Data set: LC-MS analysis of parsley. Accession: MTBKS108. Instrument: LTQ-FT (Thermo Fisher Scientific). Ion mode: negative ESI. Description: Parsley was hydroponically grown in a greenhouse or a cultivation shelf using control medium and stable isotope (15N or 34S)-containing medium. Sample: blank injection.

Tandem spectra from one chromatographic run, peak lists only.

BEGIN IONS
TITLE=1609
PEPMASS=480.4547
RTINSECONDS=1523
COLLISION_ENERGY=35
461.753 100
457.545 24
442.179 21
437.260 30
436.085 10
433.914 53
412.006 34
393.398 65
391.918 39
390.967 23
301.168 23
END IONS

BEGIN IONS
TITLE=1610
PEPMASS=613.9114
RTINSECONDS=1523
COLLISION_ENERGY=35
605.197 50
598.558 100
595.794 71
591.361 15
570.137 22
569.532 23
555.930 34
456.048 16
235.992 53
END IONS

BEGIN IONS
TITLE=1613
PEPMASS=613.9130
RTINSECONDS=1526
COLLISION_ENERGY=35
606.256 31
604.295 67
595.874 46
582.479 23
569.531 21
567.689 100
553.841 40
545.851 29
518.270 54
471.100 24
357.804 16
END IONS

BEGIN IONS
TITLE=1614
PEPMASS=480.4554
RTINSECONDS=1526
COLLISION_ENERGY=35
471.946 18
463.037 56
461.917 100
460.792 24
434.789 84
433.668 73
422.827 17
411.883 74
405.831 34
391.067 52
389.872 23
386.268 15
336.349 13
306.786 32
281.020 26
END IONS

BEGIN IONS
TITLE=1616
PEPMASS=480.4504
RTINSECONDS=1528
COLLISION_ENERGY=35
478.786 37
470.765 61
461.667 47
457.365 100
449.441 32
448.735 19
436.155 55
389.751 28
363.153 25
END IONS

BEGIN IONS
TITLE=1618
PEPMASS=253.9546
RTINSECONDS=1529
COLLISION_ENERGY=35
236.010 95
225.943 3
210.061 6
209.096 8
208.041 100
207.072 80
188.225 4
168.969 3
END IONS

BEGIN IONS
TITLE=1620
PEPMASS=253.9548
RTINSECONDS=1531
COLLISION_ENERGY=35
239.159 3
238.013 8
235.964 63
208.091 100
206.964 47
180.075 2
169.923 6
END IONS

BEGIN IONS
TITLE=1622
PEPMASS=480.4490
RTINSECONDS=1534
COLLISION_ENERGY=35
464.481 100
462.788 29
461.946 51
444.872 59
436.859 95
436.013 28
434.913 25
433.906 81
405.055 29
359.761 44
214.110 11
END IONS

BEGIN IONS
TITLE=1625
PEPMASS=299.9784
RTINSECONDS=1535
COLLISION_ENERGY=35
283.987 38
283.056 23
281.933 42
281.078 35
254.094 100
252.834 11
237.100 5
212.043 12
207.880 13
207.141 32
141.892 3
END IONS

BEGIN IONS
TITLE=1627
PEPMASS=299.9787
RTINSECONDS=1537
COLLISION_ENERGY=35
284.030 19
282.960 19
282.038 46
281.036 27
270.110 4
263.998 7
255.973 4
254.027 100
253.109 31
232.095 10
211.952 3
208.008 22
207.038 17
203.200 2
194.938 3
192.174 2
END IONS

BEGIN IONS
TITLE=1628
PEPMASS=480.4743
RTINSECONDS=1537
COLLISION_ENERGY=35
463.323 55
462.277 92
461.391 100
457.889 28
445.052 73
433.910 53
415.085 39
412.866 28
412.064 20
397.893 17
388.413 25
382.723 35
301.218 20
281.220 17
169.084 48
END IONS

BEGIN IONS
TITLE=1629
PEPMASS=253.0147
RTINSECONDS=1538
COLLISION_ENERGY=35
209.055 5
207.047 100
END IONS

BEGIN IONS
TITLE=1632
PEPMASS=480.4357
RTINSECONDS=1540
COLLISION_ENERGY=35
462.971 11
461.823 7
443.330 17
437.870 7
436.691 100
433.716 19
413.036 17
392.825 7
391.844 5
356.035 12
336.143 21
END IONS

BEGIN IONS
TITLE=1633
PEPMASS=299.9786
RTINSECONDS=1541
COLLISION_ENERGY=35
284.999 4
284.136 44
283.119 9
281.982 23
281.262 10
255.782 12
254.112 100
253.050 11
230.144 3
208.162 9
206.971 25
END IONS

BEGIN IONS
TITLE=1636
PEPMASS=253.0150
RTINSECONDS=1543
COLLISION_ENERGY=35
234.933 2
209.058 3
206.959 100
END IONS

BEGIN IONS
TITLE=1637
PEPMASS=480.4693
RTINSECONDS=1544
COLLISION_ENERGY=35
462.820 38
461.749 59
444.952 24
436.975 100
435.009 22
433.987 55
417.721 37
405.800 31
393.042 14
390.888 15
362.903 17
END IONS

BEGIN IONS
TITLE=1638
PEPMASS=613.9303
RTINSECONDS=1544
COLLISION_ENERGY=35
595.787 65
593.488 30
592.498 100
569.506 56
568.198 25
554.271 55
475.916 92
END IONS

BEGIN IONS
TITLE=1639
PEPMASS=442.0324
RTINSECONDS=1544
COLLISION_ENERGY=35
433.085 29
423.820 31
416.394 32
410.898 37
399.192 22
398.314 31
395.801 100
386.307 29
379.866 31
370.151 22
354.743 31
342.785 46
END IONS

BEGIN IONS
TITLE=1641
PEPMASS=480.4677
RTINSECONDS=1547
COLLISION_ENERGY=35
463.000 98
458.379 75
439.360 100
435.314 25
434.090 86
418.160 15
411.810 23
409.011 14
405.791 27
392.846 16
281.180 25
END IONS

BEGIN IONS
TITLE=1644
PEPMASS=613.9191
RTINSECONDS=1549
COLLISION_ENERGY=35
595.363 100
590.571 39
580.713 32
567.805 37
528.652 28
520.059 29
511.150 40
END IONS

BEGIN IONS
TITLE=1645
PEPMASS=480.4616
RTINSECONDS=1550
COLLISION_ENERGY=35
463.809 15
462.852 76
461.904 100
456.699 67
434.918 50
412.253 30
396.326 51
206.983 16
END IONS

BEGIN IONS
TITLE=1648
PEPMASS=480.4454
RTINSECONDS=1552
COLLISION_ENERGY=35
473.945 10
471.697 52
463.080 19
461.971 100
436.774 4
434.980 8
434.229 14
390.231 9
END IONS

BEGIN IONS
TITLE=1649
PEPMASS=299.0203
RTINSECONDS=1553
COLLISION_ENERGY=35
283.109 17
281.037 13
253.083 100
207.031 20
END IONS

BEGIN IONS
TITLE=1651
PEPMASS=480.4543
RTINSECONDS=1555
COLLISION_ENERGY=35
471.789 27
461.895 96
460.709 100
435.487 24
433.905 31
417.967 25
412.085 38
409.282 26
405.968 19
END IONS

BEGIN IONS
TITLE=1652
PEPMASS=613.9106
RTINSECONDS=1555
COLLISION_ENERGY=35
605.257 100
600.023 10
595.848 46
587.764 46
577.680 12
574.267 12
566.317 32
521.944 20
END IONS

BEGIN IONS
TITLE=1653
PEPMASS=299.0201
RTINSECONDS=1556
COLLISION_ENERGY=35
283.096 18
281.121 14
253.138 100
207.063 13
END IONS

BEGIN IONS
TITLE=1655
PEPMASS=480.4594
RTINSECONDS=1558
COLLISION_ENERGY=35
471.172 58
462.980 100
461.985 39
443.897 18
435.826 11
434.132 14
421.881 29
420.253 13
419.476 39
418.875 13
396.240 31
391.147 17
376.943 45
280.078 17
END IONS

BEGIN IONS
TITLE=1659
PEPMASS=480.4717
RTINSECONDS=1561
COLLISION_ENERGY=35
471.716 31
461.843 26
456.847 100
450.132 21
434.833 39
433.688 16
418.789 36
390.952 13
END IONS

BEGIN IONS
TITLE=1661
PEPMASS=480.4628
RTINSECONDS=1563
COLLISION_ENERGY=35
462.746 38
461.859 72
457.237 44
452.926 34
436.392 79
411.864 100
405.994 74
375.326 50
225.213 30
223.154 65
207.037 73
END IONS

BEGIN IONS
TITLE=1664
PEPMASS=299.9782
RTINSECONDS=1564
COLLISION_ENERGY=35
284.078 16
282.185 29
255.819 16
254.067 100
249.881 3
238.024 4
236.962 5
232.017 9
207.007 30
END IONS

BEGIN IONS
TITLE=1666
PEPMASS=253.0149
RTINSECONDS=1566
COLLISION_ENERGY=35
209.034 5
206.996 100
END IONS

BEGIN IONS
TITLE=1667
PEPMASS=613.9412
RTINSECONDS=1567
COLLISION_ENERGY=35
605.072 100
598.886 56
595.722 63
576.994 31
567.885 92
546.912 26
541.220 43
485.151 33
END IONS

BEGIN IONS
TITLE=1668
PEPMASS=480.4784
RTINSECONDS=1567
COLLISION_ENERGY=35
473.333 40
471.376 82
466.776 34
462.905 100
461.802 42
437.061 61
436.066 66
435.441 18
433.855 86
430.244 17
411.779 54
390.152 53
368.673 17
291.888 25
END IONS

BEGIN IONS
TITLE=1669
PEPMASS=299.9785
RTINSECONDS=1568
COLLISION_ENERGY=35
285.016 3
284.071 13
283.297 18
282.011 38
281.011 3
279.047 3
267.287 3
256.031 5
254.056 100
252.879 8
208.097 13
206.916 27
178.172 3
END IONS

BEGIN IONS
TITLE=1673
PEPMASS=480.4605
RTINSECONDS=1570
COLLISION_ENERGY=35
471.160 50
463.126 31
462.061 94
461.075 100
458.946 31
458.053 39
434.068 77
406.974 15
392.902 41
381.041 81
350.742 100
333.983 18
275.250 17
192.047 32
END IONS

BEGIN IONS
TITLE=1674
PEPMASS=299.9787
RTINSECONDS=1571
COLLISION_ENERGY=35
285.241 9
283.961 28
283.143 13
281.129 27
270.139 4
263.260 6
256.003 10
254.117 100
253.162 50
216.159 4
208.141 25
206.931 50
169.057 6
END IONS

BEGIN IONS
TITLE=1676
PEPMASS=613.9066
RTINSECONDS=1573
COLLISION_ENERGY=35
604.184 42
595.903 100
595.191 34
570.286 24
567.899 69
552.377 40
546.944 32
539.752 27
529.656 33
END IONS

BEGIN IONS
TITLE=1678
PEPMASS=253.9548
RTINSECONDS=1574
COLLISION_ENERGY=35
236.059 61
233.252 2
224.007 2
209.868 5
209.142 6
208.127 100
207.051 70
END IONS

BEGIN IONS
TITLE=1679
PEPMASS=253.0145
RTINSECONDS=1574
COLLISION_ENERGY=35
208.914 4
207.075 100
END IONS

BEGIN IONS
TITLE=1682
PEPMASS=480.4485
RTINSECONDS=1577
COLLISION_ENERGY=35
462.073 27
435.190 31
433.705 31
412.745 19
411.813 39
394.766 100
392.002 99
285.229 55
END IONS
